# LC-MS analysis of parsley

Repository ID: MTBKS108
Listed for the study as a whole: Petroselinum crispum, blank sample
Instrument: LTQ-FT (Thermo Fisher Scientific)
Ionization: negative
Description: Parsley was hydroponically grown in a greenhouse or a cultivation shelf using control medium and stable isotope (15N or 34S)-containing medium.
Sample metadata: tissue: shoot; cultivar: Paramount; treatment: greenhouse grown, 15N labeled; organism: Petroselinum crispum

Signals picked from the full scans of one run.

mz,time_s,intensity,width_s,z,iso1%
855.310,2192,2.0e4,15,-,-
375.166,2192,1.9e4,36,-,-
889.395,2192,1.4e4,23,-,-
551.199,2192,1.3e4,14,-,-
423.096,2192,1.3e4,31,-,-
533.149,2192,1.3e4,27,-,-
389.146,2192,1.1e4,23,-,-
507.116,2192,1.0e4,14,-,-
529.250,2195,8.3e4,14,1,28
393.177,2195,5.0e4,14,1,17
901.354,2195,3.7e4,14,-,-
493.194,2195,2.0e4,50,-,-
421.207,2195,1.4e4,18,-,-
341.088,2198,6.1e4,18,-,-
561.219,2198,4.5e4,22,-,-
407.155,2198,1.3e4,30,-,-
509.222,2202,1.2e5,15,-,-
487.146,2202,1.1e5,25,1,22
365.182,2202,3.7e4,15,-,-
433.207,2202,1.8e4,15,-,-
565.181,2202,1.2e4,18,-,-
847.287,2206,9.9e4,12,1,47
685.161,2206,9.6e4,12,-,-
803.299,2206,4.6e4,37,-,-
656.155,2206,3.2e4,15,-,-
943.404,2206,2.9e4,23,-,-
674.273,2206,2.1e4,19,-,-
793.220,2210,1.5e5,10,2,65
1261.345,2210,1.3e5,14,-,-
630.170,2210,1.1e5,14,2,62
813.246,2210,6.8e4,14,1,72
956.265,2210,6.6e4,12,-,-
1111.383,2210,6.0e4,12,-,-
849.301,2210,5.3e4,19,-,-
553.214,2210,2.3e4,18,-,-
403.163,2210,1.6e4,41,-,-
845.348,2213,1.2e5,15,1,40
761.288,2213,6.4e4,27,-,-
1109.332,2213,6.1e4,12,-,-
517.232,2213,5.2e4,15,-,-
832.295,2213,3.1e4,30,-,-
998.368,2213,2.5e4,14,-,-
715.249,2213,2.2e4,15,-,-
705.111,2213,2.2e4,23,-,-
781.274,2213,1.8e4,21,-,-
565.252,2213,1.7e4,30,-,-
589.173,2213,1.7e4,16,-,-
563.236,2216,1.4e5,20,1,24
757.257,2216,1.3e5,20,1,40
327.099,2216,9.6e4,23,-,-
1140.339,2216,9.5e4,13,2,91
815.195,2216,6.4e4,11,-,-
791.297,2216,5.9e4,15,-,-
377.145,2216,5.3e4,26,-,-
763.306,2216,4.9e4,37,1,44
977.804,2216,3.7e4,14,-,-
814.745,2216,3.5e4,17,-,-
361.070,2216,3.5e4,23,-,-
703.242,2216,3.4e4,20,-,-
130.241,2216,3.3e4,17,-,-
1011.294,2216,2.7e4,14,-,-
387.167,2216,2.1e4,50,-,-
674.182,2216,1.7e4,14,-,-
401.111,2216,1.7e4,14,-,-
806.308,2216,1.6e4,29,-,-
650.949,2216,1.5e4,13,-,-
325.126,2216,1.3e4,20,-,-
325.055,2216,1.2e4,16,-,-
651.439,2216,1.1e4,13,-,-
1303.892,2219,1.2e5,14,2,122
759.273,2219,1.0e5,23,1,34
889.336,2219,1.0e5,17,1,39
1466.950,2219,7.7e4,14,-,-
1015.241,2219,4.8e4,17,1,52
443.156,2219,3.8e4,17,-,-
311.099,2219,3.4e4,17,-,-
704.103,2219,2.5e4,20,-,-
650.985,2219,2.2e4,13,-,-
709.215,2219,1.8e4,16,-,-
519.173,2219,1.7e4,35,-,-
223.082,2219,1.4e4,72,-,-
789.317,2221,1.2e5,16,1,30
831.296,2221,7.2e4,30,-,-
689.150,2221,5.5e4,23,-,-
533.116,2221,4.7e4,23,-,-
407.103,2221,4.1e4,18,-,-
423.070,2221,2.6e4,26,-,-
651.398,2221,2.2e4,17,-,-
659.278,2221,1.4e4,23,-,-
671.256,2224,9.7e4,23,1,35
775.265,2224,9.3e4,13,-,-
997.355,2224,5.5e4,20,-,-
673.273,2224,4.5e4,37,-,-
673.176,2224,4.2e4,23,-,-
1039.426,2224,2.6e4,20,-,-
333.120,2224,1.9e4,29,-,-
713.294,2227,1.4e5,16,1,35
991.404,2227,1.4e5,14,1,53
731.315,2227,8.2e4,11,-,-
808.223,2227,6.8e4,8,-,-
689.273,2227,3.7e4,26,-,-
449.168,2227,2.6e4,18,-,-
985.382,2227,1.3e4,15,-,-
433.208,2230,7.0e4,22,-,-
711.307,2230,6.5e4,12,-,-
665.257,2230,5.8e4,12,-,-
451.216,2230,3.5e4,13,-,-
843.247,2230,3.4e4,16,-,-
1097.293,2230,2.9e4,15,-,-
823.291,2230,2.2e4,13,-,-
765.325,2230,1.5e4,16,-,-
1127.332,2233,9.6e4,10,-,-
1123.376,2233,9.5e4,13,1,60
933.284,2233,8.0e4,13,-,-
802.203,2233,6.7e4,13,-,-
533.180,2233,6.6e4,13,-,-
445.172,2233,3.8e4,13,-,-
703.151,2233,3.5e4,13,-,-
688.168,2233,2.0e4,23,-,-
1073.326,2233,1.7e4,26,-,-
387.132,2233,1.3e4,23,-,-
339.166,2236,8.4e4,19,-,-
1147.367,2236,7.5e4,17,1,53
847.337,2236,6.2e4,14,-,-
393.178,2236,3.1e4,20,-,-
481.195,2236,2.6e4,33,-,-
579.189,2236,2.3e4,33,-,-
737.133,2236,2.2e4,17,-,-
453.162,2236,2.0e4,14,-,-
857.194,2239,1.4e5,17,1,43
391.161,2239,7.4e4,52,-,-
539.234,2239,7.0e4,14,-,-
361.151,2239,6.0e4,21,-,-
523.204,2239,4.8e4,24,-,-
945.421,2239,3.5e4,13,-,-
437.203,2239,3.5e4,18,-,-
409.171,2239,2.1e4,18,-,-
365.181,2239,1.9e4,27,-,-
517.157,2243,7.4e4,45,1,27
479.215,2243,6.3e4,23,-,-
547.167,2243,5.1e4,46,-,-
563.162,2243,4.1e4,42,-,-
835.364,2243,2.8e4,15,-,-
449.201,2243,2.7e4,15,-,-
319.140,2243,1.4e4,42,-,-
669.259,2243,1.1e4,24,-,-
537.220,2243,1.1e4,28,-,-
433.172,2247,6.1e4,28,1,30
527.235,2247,4.6e4,23,-,-
1101.365,2247,2.7e4,28,1,62
609.279,2247,2.2e4,23,-,-
351.099,2247,2.1e4,20,-,-
611.212,2247,1.6e4,39,-,-
1001.298,2247,1.6e4,23,-,-
559.239,2247,1.4e4,16,-,-
487.146,2251,5.3e4,17,-,-
389.183,2251,3.9e4,24,-,-
473.108,2251,3.7e4,13,-,-
1111.297,2251,2.9e4,16,-,-
515.143,2251,2.8e4,24,-,-
681.296,2251,2.0e4,25,-,-
541.214,2251,1.9e4,16,-,-
993.382,2256,1.1e5,24,1,41
1233.310,2256,6.3e4,20,1,62
413.109,2256,4.4e4,24,-,-
605.166,2256,3.2e4,24,-,-
421.172,2256,1.0e4,32,-,-
863.317,2259,1.3e5,24,1,43
533.149,2259,7.2e4,24,1,26
755.183,2259,5.4e4,16,-,-
887.209,2259,5.1e4,29,-,-
811.324,2259,3.5e4,19,1,44
477.104,2259,3.1e4,16,-,-
351.166,2259,2.6e4,20,-,-
777.320,2259,2.2e4,20,-,-
465.198,2259,1.9e4,32,-,-
979.349,2259,1.2e4,25,-,-
823.360,2259,1.2e4,39,-,-
471.151,2263,9.9e4,16,-,-
951.412,2263,7.3e4,16,-,-
609.202,2263,6.8e4,24,1,22
377.182,2263,6.2e4,32,-,-
263.093,2263,5.4e4,16,-,-
353.088,2263,3.7e4,19,-,-
869.366,2263,2.7e4,16,-,-
581.151,2263,2.4e4,16,-,-
679.283,2263,2.3e4,69,-,-
345.155,2263,2.3e4,54,-,-
459.188,2263,2.2e4,20,-,-
191.056,2263,1.8e4,35,-,-
395.192,2263,1.5e4,35,-,-
373.187,2263,1.2e4,16,-,-
421.208,2263,1.2e4,26,-,-
483.209,2267,8.2e4,22,-,-
543.158,2267,7.0e4,19,-,-
437.203,2267,4.3e4,23,-,-
503.175,2267,3.8e4,35,-,-
815.290,2267,3.4e4,16,-,-
945.421,2267,1.8e4,19,-,-
559.174,2267,1.8e4,19,-,-
305.124,2267,1.5e4,16,-,-
389.146,2267,1.4e4,18,-,-
969.415,2271,1.2e5,35,1,46
711.308,2271,1.1e5,15,1,34
579.229,2271,7.9e4,18,-,-
405.177,2271,5.5e4,15,-,-
665.304,2271,4.8e4,12,-,-
637.273,2271,3.0e4,15,-,-
524.203,2271,2.6e4,28,-,-
509.152,2271,1.5e4,15,-,-
443.157,2271,1.3e4,16,-,-
433.208,2275,8.1e4,27,1,18
897.398,2275,5.0e4,21,-,-
435.189,2275,4.2e4,18,-,-
311.099,2275,2.6e4,15,-,-
508.149,2275,1.8e4,18,-,-
553.182,2275,1.7e4,15,-,-
392.166,2275,1.1e4,15,-,-
607.263,2278,8.1e4,18,-,-
833.309,2278,7.3e4,25,-,-
1027.460,2278,6.9e4,25,1,52
725.216,2278,3.9e4,14,-,-
955.451,2278,3.4e4,26,-,-
175.061,2278,3.1e4,23,-,-
695.317,2278,3.1e4,21,-,-
587.126,2278,2.6e4,16,-,-
793.322,2278,1.9e4,13,-,-
521.190,2278,1.8e4,82,-,-
835.321,2282,1.0e5,18,1,36
519.173,2282,4.4e4,27,-,-
555.224,2282,2.9e4,22,-,-
402.087,2282,2.2e4,19,-,-
582.242,2282,2.1e4,27,-,-
179.056,2282,1.2e4,67,-,-
377.090,2282,1.2e4,25,-,-
907.341,2285,1.1e5,26,1,48
577.214,2285,8.9e4,18,1,32
1251.453,2285,6.6e4,12,-,-
729.262,2285,6.2e4,12,1,28
889.295,2285,6.1e4,12,-,-
385.114,2285,4.6e4,25,-,-
293.088,2285,3.8e4,43,-,-
905.329,2285,3.1e4,18,-,-
1029.484,2285,2.5e4,34,-,-
233.067,2285,2.0e4,22,-,-
511.146,2285,1.2e4,22,-,-
803.295,2288,9.1e4,12,-,-
437.122,2288,7.8e4,22,-,-
875.353,2288,7.6e4,18,-,-
465.139,2288,6.7e4,18,-,-
464.140,2288,6.2e4,18,-,-
499.122,2288,3.3e4,22,-,-
787.264,2288,3.1e4,15,-,-
834.307,2288,3.0e4,22,-,-
363.166,2288,2.5e4,33,-,-
401.218,2288,1.1e4,15,-,-
613.234,2290,6.8e4,16,-,-
481.265,2290,6.3e4,16,-,-
579.266,2290,4.9e4,16,-,-
887.381,2290,3.4e4,30,-,-
439.120,2290,2.5e4,18,-,-
877.373,2290,2.4e4,15,-,-
447.093,2290,2.0e4,22,-,-
1157.353,2293,6.7e4,17,-,-
985.353,2293,5.8e4,16,-,-
371.171,2293,5.0e4,20,-,-
715.241,2293,4.7e4,13,-,-
381.176,2293,2.9e4,13,-,-
427.181,2293,2.2e4,19,-,-
819.326,2296,1.1e5,17,1,32
1233.350,2296,9.9e4,22,1,59
489.102,2296,8.0e4,14,-,-
763.243,2296,5.7e4,21,-,-
861.300,2296,5.3e4,45,-,-
531.111,2296,2.7e4,26,-,-
965.392,2296,1.9e4,29,-,-
335.135,2301,1.0e5,24,-,-
559.168,2301,7.0e4,14,-,-
799.362,2301,6.3e4,15,-,-
623.164,2301,4.5e4,19,-,-
673.287,2301,2.5e4,33,-,-
625.178,2305,1.3e5,16,1,24
1021.246,2305,1.3e5,16,1,43
553.211,2305,4.4e4,16,-,-
924.381,2305,3.7e4,16,-,-
825.322,2305,3.6e4,22,-,-
997.364,2305,2.2e4,18,-,-
971.453,2305,2.1e4,31,-,-
517.157,2309,1.1e5,22,1,24
465.164,2309,6.9e4,22,-,-
391.197,2309,5.5e4,18,-,-
801.323,2309,5.4e4,15,-,-
661.233,2309,4.5e4,21,-,-
607.186,2309,4.2e4,14,-,-
609.156,2309,2.7e4,15,-,-
297.047,2309,1.4e4,68,-,-
761.284,2312,1.1e5,21,1,36
835.247,2312,7.5e4,14,1,41
671.255,2312,5.8e4,22,-,-
537.184,2312,5.0e4,14,-,-
285.044,2312,4.4e4,30,-,-
393.177,2312,3.5e4,25,-,-
491.179,2312,3.3e4,18,-,-
477.200,2312,2.2e4,43,-,-
437.167,2316,1.4e5,17,1,17
763.264,2316,1.1e5,14,1,37
833.307,2316,7.9e4,26,1,38
719.277,2316,5.1e4,13,-,-
501.161,2316,4.7e4,14,-,-
831.289,2316,3.6e4,17,-,-
552.140,2316,3.6e4,14,1,25
1185.310,2316,2.5e4,39,-,-
535.207,2316,1.6e4,39,-,-
449.203,2316,1.5e4,13,-,-
569.220,2316,1.3e4,18,-,-
161.046,2316,1.3e4,68,-,-
655.261,2319,1.4e5,26,1,35
725.665,2319,6.0e4,23,-,-
611.145,2319,5.7e4,26,-,-
707.275,2319,4.1e4,25,-,-
531.171,2319,1.8e4,25,-,-
383.193,2322,8.5e4,15,-,-
561.123,2322,6.9e4,19,-,-
1095.297,2322,6.4e4,15,-,-
1189.380,2322,5.8e4,15,-,-
495.209,2322,5.0e4,18,-,-
399.130,2322,4.8e4,41,-,-
823.134,2322,4.3e4,16,-,-
1231.355,2322,2.3e4,28,-,-
893.299,2322,2.1e4,15,-,-
724.987,2322,2.0e4,19,3,111
1188.380,2322,1.9e4,23,-,-
553.220,2322,1.9e4,41,-,-
795.273,2322,1.4e4,14,-,-
1263.361,2326,1.4e5,12,1,65
477.104,2326,5.5e4,19,-,-
1234.378,2326,2.4e4,25,-,-
443.120,2326,1.9e4,27,-,-
766.323,2330,1.2e5,13,-,-
1165.378,2330,1.1e5,17,-,-
389.182,2330,9.3e4,20,-,-
745.200,2330,4.1e4,17,-,-
581.209,2330,4.1e4,28,-,-
867.350,2330,3.1e4,25,-,-
539.236,2330,2.3e4,65,-,-
436.193,2330,1.2e4,35,-,-
699.250,2335,1.1e5,17,-,-
419.102,2335,7.4e4,22,-,-
827.188,2335,5.1e4,13,-,-
651.291,2335,4.9e4,13,-,-
376.169,2335,3.1e4,52,-,-
1136.366,2335,2.8e4,18,-,-
689.266,2335,2.8e4,17,-,-
871.379,2335,2.1e4,52,-,-
347.172,2335,1.9e4,13,-,-
819.378,2335,1.8e4,34,-,-
387.167,2335,1.5e4,59,-,-
683.144,2339,1.0e5,18,1,32
385.115,2339,6.6e4,18,-,-
619.188,2339,6.3e4,22,-,-
593.153,2339,5.1e4,27,-,-
431.120,2339,2.8e4,34,-,-
593.290,2339,1.6e4,33,-,-
947.431,2339,1.5e4,34,-,-
639.156,2343,7.9e4,18,-,-
665.192,2343,4.3e4,22,-,-
671.277,2343,3.9e4,18,-,-
437.203,2343,2.7e4,25,-,-
849.339,2343,1.8e4,17,-,-
335.135,2348,1.3e5,22,1,14
449.109,2348,1.1e5,26,1,19
361.150,2348,8.8e4,26,1,15
551.176,2348,8.5e4,17,-,-
519.243,2348,6.5e4,25,-,-
489.163,2348,4.9e4,17,-,-
799.364,2348,4.2e4,22,-,-
483.208,2348,3.4e4,36,1,22
495.114,2348,3.2e4,25,-,-
607.261,2348,2.6e4,26,-,-
543.137,2348,2.6e4,18,-,-
569.211,2348,2.5e4,22,-,-
287.056,2348,2.2e4,22,-,-
567.267,2348,1.4e4,17,-,-
481.199,2348,1.3e4,40,-,-
551.308,2348,1.3e4,25,-,-
791.333,2353,5.6e4,21,-,-
563.161,2353,4.7e4,21,-,-
517.158,2353,3.7e4,25,-,-
589.177,2353,2.0e4,18,-,-
723.344,2353,1.2e4,26,-,-
715.318,2356,1.2e5,20,-,-
503.178,2356,1.1e5,30,1,28
563.236,2356,8.5e4,17,1,30
341.124,2356,4.2e4,26,-,-
461.125,2356,4.2e4,17,-,-
831.287,2356,2.3e4,21,-,-
673.275,2356,1.9e4,20,-,-
379.203,2356,1.4e4,17,-,-
387.201,2356,1.0e4,17,-,-
655.225,2361,8.9e4,15,1,35
